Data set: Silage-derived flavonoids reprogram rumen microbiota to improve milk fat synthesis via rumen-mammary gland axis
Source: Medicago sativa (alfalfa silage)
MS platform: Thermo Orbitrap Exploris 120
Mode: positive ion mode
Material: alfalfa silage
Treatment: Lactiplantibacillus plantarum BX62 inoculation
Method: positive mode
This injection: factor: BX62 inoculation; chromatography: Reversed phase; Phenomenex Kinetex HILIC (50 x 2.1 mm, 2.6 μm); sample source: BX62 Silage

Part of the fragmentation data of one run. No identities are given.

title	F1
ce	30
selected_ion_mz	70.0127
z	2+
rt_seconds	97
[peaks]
41.0386  5
42.0339  30
46.9968  1
49.4993  12
56.9648  69
58.5046  69
59.0491  2
61.0073  3
65.5124  2
67.5099  100
68.0119  1
70.0126  47
74.5178  6
74.9752  1
76.5152  13
77.0204  2
78.5202  3
79.0178  76
79.5200  2
81.5204  1
86.0256  4
87.5255  4
88.0231  8
90.0282  3
90.5257  2
99.0335  3
$$$$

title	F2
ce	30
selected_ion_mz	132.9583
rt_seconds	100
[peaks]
43.0179  1
44.0495  2
69.0699  2
70.0652  3
70.9579  2
71.0492  2
72.9372  3
74.0237  3
86.0964  100
87.0553  1
87.0997  8
88.0393  2
90.9477  6
114.9477  3
116.0707  3
132.9583  32
$$$$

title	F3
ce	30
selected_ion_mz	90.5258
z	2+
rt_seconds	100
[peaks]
42.0339  16
44.0495  100
49.4993  5
56.9648  15
58.5046  9
61.0072  8
67.5099  9
70.0126  42
72.0809  7
72.9371  16
77.9988  29
78.9990  11
79.0179  52
86.0256  3
87.0040  33
87.5054  4
88.0042  50
88.0230  7
88.5029  4
89.0020  5
90.5260  3
97.0096  7
97.9913  5
99.5122  4
113.9637  12
115.9641  8
131.9738  3
133.9751  4
$$$$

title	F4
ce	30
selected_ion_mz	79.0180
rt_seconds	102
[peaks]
41.0386  1
42.0339  3
43.0543  1
49.4993  2
52.0308  1
55.0181  1
56.9648  7
58.5046  6
61.0073  1
61.0108  4
62.0184  1
63.9978  7
67.5099  7
70.0126  10
79.0213  100
$$$$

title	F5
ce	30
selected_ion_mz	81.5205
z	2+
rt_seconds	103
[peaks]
40.0263  2
41.0386  10
42.0339  17
49.4993  9
53.0387  18
56.9648  38
58.5046  47
59.0492  1
61.0073  6
65.5124  2
67.5099  60
70.0126  67
70.5146  2
71.0291  2
74.5177  3
76.5152  7
77.0205  3
78.5203  2
79.0179  100
79.0543  4
79.5199  3
81.5205  2
86.0257  4
87.5256  2
88.0231  11
90.0281  3
90.5254  2
99.0335  4
$$$$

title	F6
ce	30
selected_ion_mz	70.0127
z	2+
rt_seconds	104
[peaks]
41.0386  5
42.0339  29
49.4993  10
56.9648  68
58.5046  69
59.0063  1
59.0492  2
61.0073  4
65.5124  3
67.5099  100
68.0117  1
70.0126  48
74.5177  5
76.5152  13
77.0205  3
78.5203  3
79.0179  77
79.5198  2
81.5206  1
86.0257  5
87.5255  4
88.0231  9
90.0281  3
90.5255  2
99.0336  3
115.0068  1
$$$$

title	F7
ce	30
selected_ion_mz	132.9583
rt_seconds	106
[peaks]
43.0179  1
44.0496  1
53.0387  1
69.0700  2
70.0653  3
70.9580  2
71.0492  2
72.9372  4
74.0237  4
86.0965  100
87.0555  1
87.0997  8
88.0393  2
90.9477  7
114.9478  4
116.0706  3
132.9584  42
$$$$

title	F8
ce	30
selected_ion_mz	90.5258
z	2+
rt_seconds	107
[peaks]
42.0339  16
44.0495  100
49.4994  4
56.9649  17
58.5046  12
61.0073  8
67.5100  11
70.0126  46
72.0444  2
72.0809  8
72.9372  20
77.9988  34
78.9989  11
79.0179  64
87.0040  38
87.5057  3
87.5258  3
88.0042  59
88.0230  8
88.5039  4
89.0020  4
95.0122  3
97.0096  9
97.9914  5
113.9637  12
115.9643  7
131.9742  3
133.9748  5
$$$$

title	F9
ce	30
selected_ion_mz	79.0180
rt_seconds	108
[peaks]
41.0387  1
42.0339  3
43.0543  1
49.4993  2
52.0308  1
55.0180  1
56.9649  8
58.5046  6
61.0074  1
61.0108  5
62.0185  1
63.9978  7
67.5099  7
70.0126  11
76.0175  1
76.5153  1
79.0213  100
$$$$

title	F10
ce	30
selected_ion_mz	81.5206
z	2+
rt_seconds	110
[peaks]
40.0263  1
41.0386  11
42.0339  18
49.4993  9
53.0387  20
56.9648  39
58.5046  51
59.0491  1
61.0072  6
65.5125  2
67.5099  57
70.0126  62
70.5143  2
71.0291  2
74.5177  2
76.5152  6
77.0205  3
78.5204  2
79.0179  100
79.0542  5
79.5198  4
81.5206  2
86.0256  5
87.5256  2
88.0231  11
90.0281  3
90.5255  2
99.0335  3
$$$$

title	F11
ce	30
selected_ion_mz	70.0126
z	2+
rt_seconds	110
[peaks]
41.0386  4
42.0339  29
49.4993  10
56.9648  68
58.5046  71
59.0491  2
61.0072  5
65.5125  3
67.5099  100
68.0117  2
70.0126  49
74.5177  5
76.5152  13
77.0204  3
78.5202  3
79.0178  79
79.5200  2
81.5206  2
86.0257  5
87.5255  4
88.0230  9
90.0283  3
90.5257  2
99.0334  4
115.0069  1
$$$$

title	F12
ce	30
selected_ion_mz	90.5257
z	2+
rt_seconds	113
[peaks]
42.0339  15
44.0495  100
49.4994  4
56.9648  16
58.5047  11
61.0072  9
67.5099  10
70.0126  45
72.0808  7
72.9372  22
77.9988  34
78.5000  3
78.9990  13
79.0179  62
87.0040  36
87.5052  4
87.5255  3
88.0042  54
88.0229  8
88.5031  4
89.0019  6
97.0096  9
97.9914  4
99.5122  4
113.9638  11
115.9640  7
131.9740  3
133.9749  5
$$$$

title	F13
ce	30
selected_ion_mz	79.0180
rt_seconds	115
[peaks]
41.0387  1
42.0339  3
43.0543  1
49.4993  2
52.0308  1
55.0180  1
56.9648  7
58.5046  7
61.0073  2
61.0108  5
62.0185  1
63.9978  7
67.5099  7
70.0126  10
76.0177  1
76.5153  1
79.0213  100
$$$$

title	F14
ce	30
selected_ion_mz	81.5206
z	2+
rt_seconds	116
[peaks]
40.0263  2
41.0386  11
42.0339  18
46.9969  1
49.4993  9
53.0387  21
56.9648  41
58.5046  50
61.0073  5
65.5126  2
67.5099  58
70.0126  68
70.5145  2
71.0291  2
74.5177  3
76.5152  7
77.0204  3
78.5203  1
79.0179  100
79.0542  5
79.5201  3
86.0257  6
87.5256  2
88.0231  11
90.0281  3
90.5255  2
99.0335  4
100.0241  1
$$$$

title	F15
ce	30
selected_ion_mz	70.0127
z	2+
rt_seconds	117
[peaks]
41.0386  4
42.0339  27
49.4993  11
56.9648  66
58.5046  67
59.0492  1
61.0073  3
65.5124  4
67.5099  100
68.0117  1
70.0126  44
74.5177  6
74.9754  1
76.5152  13
77.0205  2
78.5202  3
79.0178  70
79.5198  2
81.5204  1
86.0256  4
87.5255  4
88.0230  8
90.0281  2
90.5256  1
99.0333  3
$$$$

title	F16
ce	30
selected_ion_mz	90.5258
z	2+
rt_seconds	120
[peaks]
42.0339  19
44.0495  100
49.4993  5
56.9648  17
58.5046  12
61.0073  8
67.5100  9
70.0126  51
72.0808  8
72.9372  20
77.9988  32
78.5202  2
78.9990  13
79.0179  68
79.4977  3
79.5196  3
87.0041  44
87.5054  4
88.0043  61
88.5040  4
89.0019  4
97.0096  9
97.9914  3
99.5122  4
113.9637  13
115.9640  9
131.9741  4
133.9751  6
$$$$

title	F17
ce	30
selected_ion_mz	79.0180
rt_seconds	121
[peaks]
41.0386  1
42.0339  3
43.0543  1
49.4994  2
52.0308  1
55.0180  1
56.9648  7
58.5046  7
61.0074  1
61.0108  4
62.0186  1
63.9978  7
67.5099  7
70.0126  11
76.0177  1
76.5153  1
79.0213  100
$$$$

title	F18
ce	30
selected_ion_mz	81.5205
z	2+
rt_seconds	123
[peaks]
40.0263  1
41.0386  9
42.0339  18
49.4993  8
53.0387  16
56.9648  40
58.5046  46
61.0073  5
65.5125  2
67.5099  59
70.0126  63
70.5143  2
71.0291  2
74.5178  3
76.5152  7
77.0206  3
78.5203  2
79.0179  100
79.0543  4
79.5199  3
81.5207  2
86.0257  6
87.5255  2
88.0231  11
90.0282  3
90.5257  2
99.0334  3
100.0244  1
$$$$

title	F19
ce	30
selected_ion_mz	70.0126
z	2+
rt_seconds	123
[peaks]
41.0386  4
42.0339  27
46.9966  1
49.4993  11
56.9648  66
58.5046  69
59.0491  2
61.0073  4
65.5125  3
67.5099  100
68.0118  1
70.0127  46
74.5178  5
74.9753  1
76.5152  13
77.0205  3
78.5204  3
79.0179  78
79.5197  2
81.5206  2
86.0257  5
87.5255  4
88.0231  9
90.0281  2
90.5259  2
99.0335  4
$$$$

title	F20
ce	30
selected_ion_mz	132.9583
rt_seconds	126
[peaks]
43.0179  1
44.0495  2
53.0387  1
69.0699  2
70.0652  3
70.9580  2
71.0492  2
72.9372  3
74.0238  3
86.0964  100
87.0553  1
87.0997  8
88.0392  2
90.9477  7
114.9478  3
116.0706  3
132.9583  41
$$$$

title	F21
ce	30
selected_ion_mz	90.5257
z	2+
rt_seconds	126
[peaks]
42.0339  24
44.0495  99
49.4994  7
56.9649  18
58.5046  15
61.0073  9
67.5100  13
70.0126  60
72.0809  8
72.9372  18
77.9988  46
78.5006  5
78.9990  17
79.0179  80
79.4975  4
87.0041  58
87.5055  6
88.0042  100
88.5038  5
89.0018  9
90.5260  4
97.0095  16
97.9914  6
99.5123  6
113.9637  19
115.9641  13
131.9745  6
133.9750  9
$$$$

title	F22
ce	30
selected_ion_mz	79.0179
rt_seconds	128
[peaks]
41.0387  1
42.0339  3
43.0543  1
49.4994  2
52.0309  1
55.0179  1
56.9649  7
58.5046  6
61.0074  1
61.0109  5
62.0185  1
63.9978  7
67.5100  7
70.0126  10
76.5152  1
79.0214  100
$$$$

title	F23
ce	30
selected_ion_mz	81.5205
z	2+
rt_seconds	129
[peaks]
40.0264  2
41.0386  12
42.0339  18
49.4993  10
53.0387  11
56.9648  39
58.5046  49
61.0073  5
65.5124  2
67.5099  56
68.0116  1
70.0126  67
70.5148  2
71.0291  2
74.5178  2
76.5153  5
77.0205  4
78.5204  1
79.0179  100
79.0543  3
79.5198  3
81.5206  2
86.0257  5
87.5255  2
88.0232  12
90.0283  3
90.5258  3
99.0334  3
$$$$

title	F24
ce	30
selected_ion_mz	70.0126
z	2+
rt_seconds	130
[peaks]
41.0386  5
42.0339  28
49.4994  10
56.9648  65
58.5046  69
59.0063  1
59.0491  1
61.0072  4
65.5126  2
67.5099  100
68.0118  2
70.0127  46
74.5178  5
76.5152  12
77.0206  3
78.5204  2
79.0179  80
79.5198  2
81.5205  2
86.0257  5
87.5255  4
88.0231  9
90.0281  3
90.5257  2
99.0334  4
$$$$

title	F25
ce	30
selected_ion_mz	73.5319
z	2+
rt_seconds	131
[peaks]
42.0339  2
45.0335  1
50.5158  3
53.0184  2
55.0180  2
55.0543  14
56.0495  8
56.0575  2
57.0335  2
59.5211  5
62.0238  35
62.5243  3
69.0317  1
71.0291  100
71.5297  10
72.0276  2
73.5318  2
78.0369  4
80.0344  6
82.0138  2
82.0395  1
82.5369  4
83.0382  1
91.0446  3
$$$$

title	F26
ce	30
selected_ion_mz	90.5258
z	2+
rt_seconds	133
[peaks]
42.0339  27
44.0495  66
49.4993  4
56.9648  14
58.5046  12
61.0074  8
67.5099  10
70.0126  45
72.0809  5
72.9372  8
77.9988  56
78.5004  5
78.9990  18
79.0179  64
87.0041  75
87.5056  7
88.0043  100
88.5034  8
89.0019  10
95.0121  4
97.0095  16
97.9917  4
99.5122  8
113.9637  23
115.9641  13
116.9717  3
131.9743  7
133.9749  9
$$$$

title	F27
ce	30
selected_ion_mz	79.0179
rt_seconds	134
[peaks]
42.0339  2
43.0543  1
49.4994  1
52.0309  2
55.0180  1
56.9649  4
58.5047  4
61.0073  1
61.0107  5
62.0186  1
63.9978  7
67.5100  4
70.0127  7
79.0214  100
$$$$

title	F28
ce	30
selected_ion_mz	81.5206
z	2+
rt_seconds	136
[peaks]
40.0263  4
40.4941  5
41.0386  26
42.0339  26
49.4993  24
53.0387  9
56.9648  53
58.5046  53
61.0073  19
62.0238  1
65.5124  1
67.5099  39
70.0126  91
70.5148  3
71.0292  2
74.5176  2
76.5152  4
77.0204  2
79.0179  100
79.0543  5
79.5201  3
81.5205  2
86.0256  3
88.0232  11
90.0281  2
90.5257  2
99.0332  2
100.0241  1
$$$$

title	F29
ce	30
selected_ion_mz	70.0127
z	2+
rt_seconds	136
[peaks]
41.0386  8
42.0339  27
46.9969  1
49.4993  10
56.9648  64
58.5046  64
59.0492  2
61.0073  3
65.5124  2
67.5099  100
68.0118  1
70.0126  44
74.5178  5
76.5152  15
77.0205  2
78.5204  2
79.0179  77
79.5198  2
81.5207  2
86.0257  4
87.5255  5
88.0230  10
90.0280  2
90.5256  3
99.0337  3
$$$$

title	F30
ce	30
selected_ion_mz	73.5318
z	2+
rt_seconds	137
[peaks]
42.0339  2
45.0335  1
50.5158  3
53.0186  2
55.0179  5
55.0544  4
56.0495  10
56.0576  1
57.0335  2
59.5211  5
62.0238  36
62.5244  3
69.0317  1
71.0291  100
71.5297  9
72.0277  2
73.5318  2
78.0369  4
80.0343  5
82.0137  2
82.0395  1
82.5370  5
91.0446  3
$$$$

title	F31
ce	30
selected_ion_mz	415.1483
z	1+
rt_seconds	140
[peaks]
70.0651  1
86.0964  1
110.0710  1
116.0715  1
156.0777  1
176.0320  1
208.0594  1
230.0789  1
243.0513  1
276.0853  1
351.0947  1
368.2178  1
369.1087  1
383.1217  36
384.1249  4
397.1373  1
400.1245  2
415.1477  100
$$$$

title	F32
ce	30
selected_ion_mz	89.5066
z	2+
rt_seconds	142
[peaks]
42.0339  11
44.0495  43
68.9937  2
70.0126  4
72.0445  2
72.0809  21
77.0011  3
77.5002  2
77.9988  70
78.5002  3
78.9992  1
79.0179  8
85.0067  5
86.0067  4
86.5057  3
87.0040  100
87.5050  4
88.0042  15
89.5068  7
94.0120  5
96.0093  3
97.0098  2
98.0144  4
98.5119  5
107.0199  2
113.9637  20
115.9640  1
131.9742  8
$$$$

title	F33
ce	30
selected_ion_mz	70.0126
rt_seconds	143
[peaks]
41.0386  14
42.0339  28
43.0543  1
49.4993  8
56.9648  64
58.5046  68
61.0071  3
65.5123  3
67.5099  100
68.0119  2
70.0126  36
$$$$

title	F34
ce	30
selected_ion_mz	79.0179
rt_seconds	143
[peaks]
41.0387  1
42.0339  1
43.0543  1
52.0309  3
55.0180  3
56.9649  2
58.5046  2
61.0107  4
62.0185  1
63.9978  7
67.5100  2
70.0126  3
77.0389  1
79.0214  100
$$$$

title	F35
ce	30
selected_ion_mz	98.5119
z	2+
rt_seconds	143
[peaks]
56.9648  100
57.0336  2
69.0337  2
70.0652  2
70.9806  1
71.0492  3
77.9989  3
81.0698  1
87.0041  3
88.0042  3
89.5070  1
115.0067  1
116.9860  12
134.9965  3
$$$$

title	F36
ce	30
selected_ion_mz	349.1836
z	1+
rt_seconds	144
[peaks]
349.0721  1
349.0940  1
349.1833  100
349.2735  1
349.2957  1
$$$$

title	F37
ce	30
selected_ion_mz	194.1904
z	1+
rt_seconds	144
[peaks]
120.0812  1
194.1903  100
$$$$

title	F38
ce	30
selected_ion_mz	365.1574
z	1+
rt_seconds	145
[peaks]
60.0445  1
70.0651  1
346.2595  1
365.1576  100
$$$$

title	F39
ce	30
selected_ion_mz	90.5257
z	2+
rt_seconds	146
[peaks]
42.0339  25
44.0495  82
49.4993  4
56.9649  14
58.5046  9
61.0074  5
67.5099  10
70.0126  38
72.0808  6
77.9988  64
78.5003  5
78.9989  18
79.0179  52
79.4977  5
87.0040  79
87.5054  9
88.0042  100
88.5028  10
89.0019  9
90.5255  3
94.0119  4
97.0094  17
97.9913  6
99.5122  8
113.9637  24
115.9639  12
131.9743  7
133.9749  8
$$$$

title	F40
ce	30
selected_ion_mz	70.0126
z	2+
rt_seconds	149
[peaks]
40.4942  3
41.0387  24
42.0339  36
49.4994  23
56.9648  83
58.5046  71
61.0073  5
65.5124  3
67.5099  100
70.0127  50
74.5177  5
76.5152  15
78.5205  3
79.0179  86
88.0232  12
90.5259  5
$$$$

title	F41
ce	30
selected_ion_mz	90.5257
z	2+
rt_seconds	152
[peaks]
42.0339  25
44.0495  100
49.4994  5
56.9648  18
58.5046  9
61.0072  7
67.5099  8
68.9935  4
70.0126  38
72.0808  8
77.9988  72
78.5003  6
78.9990  18
79.0179  50
79.4977  6
87.0041  84
87.5052  8
88.0043  92
88.5030  11
89.0020  10
97.0096  15
97.9916  6
98.5120  5
99.5123  10
113.9638  27
115.9642  14
131.9747  8
133.9745  6
$$$$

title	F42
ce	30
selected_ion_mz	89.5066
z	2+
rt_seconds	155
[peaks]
42.0339  16
44.0495  55
68.9935  3
70.0126  4
72.0446  3
72.0809  24
77.0012  5
77.5003  3
77.9988  81
78.5002  4
78.9993  2
79.0179  5
85.0066  4
86.0065  4
86.5055  3
87.0041  100
87.5052  3
88.0043  12
89.5068  9
94.0118  4
96.0093  3
98.0144  3
98.5121  5
107.0197  3
113.9638  29
115.9645  2
131.9743  9
154.9900  2
$$$$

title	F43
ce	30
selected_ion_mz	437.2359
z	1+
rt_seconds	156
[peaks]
437.0780  1
437.2357  100
437.3611  1
437.3921  1
$$$$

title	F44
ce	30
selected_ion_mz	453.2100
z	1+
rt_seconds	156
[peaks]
50.3575  5
453.2100  100
$$$$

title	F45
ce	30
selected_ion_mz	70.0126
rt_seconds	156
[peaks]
41.0387  29
42.0339  42
43.0542  4
49.4994  26
56.9649  84
58.5046  74
61.0074  5
67.5099  100
70.0127  39
$$$$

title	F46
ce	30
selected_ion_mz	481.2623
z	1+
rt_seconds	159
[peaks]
137.0597  1
481.2618  100
$$$$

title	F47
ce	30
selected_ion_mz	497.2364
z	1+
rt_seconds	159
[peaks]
70.0652  1
213.1236  1
313.1173  1
497.2361  100
$$$$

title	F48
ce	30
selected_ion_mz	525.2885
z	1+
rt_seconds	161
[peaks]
97.0283  1
525.2880  100
$$$$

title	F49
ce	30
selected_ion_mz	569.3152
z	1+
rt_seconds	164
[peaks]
569.2160  3
569.3142  100
569.4962  1
569.5488  1
$$$$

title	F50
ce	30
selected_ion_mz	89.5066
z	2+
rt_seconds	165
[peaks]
42.0339  15
44.0495  79
68.9936  3
70.0129  3
72.0443  5
72.0808  28
77.0013  3
77.5006  3
77.9988  74
78.5003  2
78.9993  2
79.0179  5
85.0067  4
86.0067  4
86.5057  3
87.0040  100
87.5055  5
88.0042  13
89.5066  9
94.0123  3
96.0094  3
97.0096  3
98.0144  3
98.5119  7
107.0199  2
113.9637  27
131.9743  8
154.9904  2
$$$$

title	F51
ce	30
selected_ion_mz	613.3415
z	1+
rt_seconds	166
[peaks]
612.2084  1
613.0758  1
613.2435  4
613.3406  100
613.5502  1
613.6024  1
$$$$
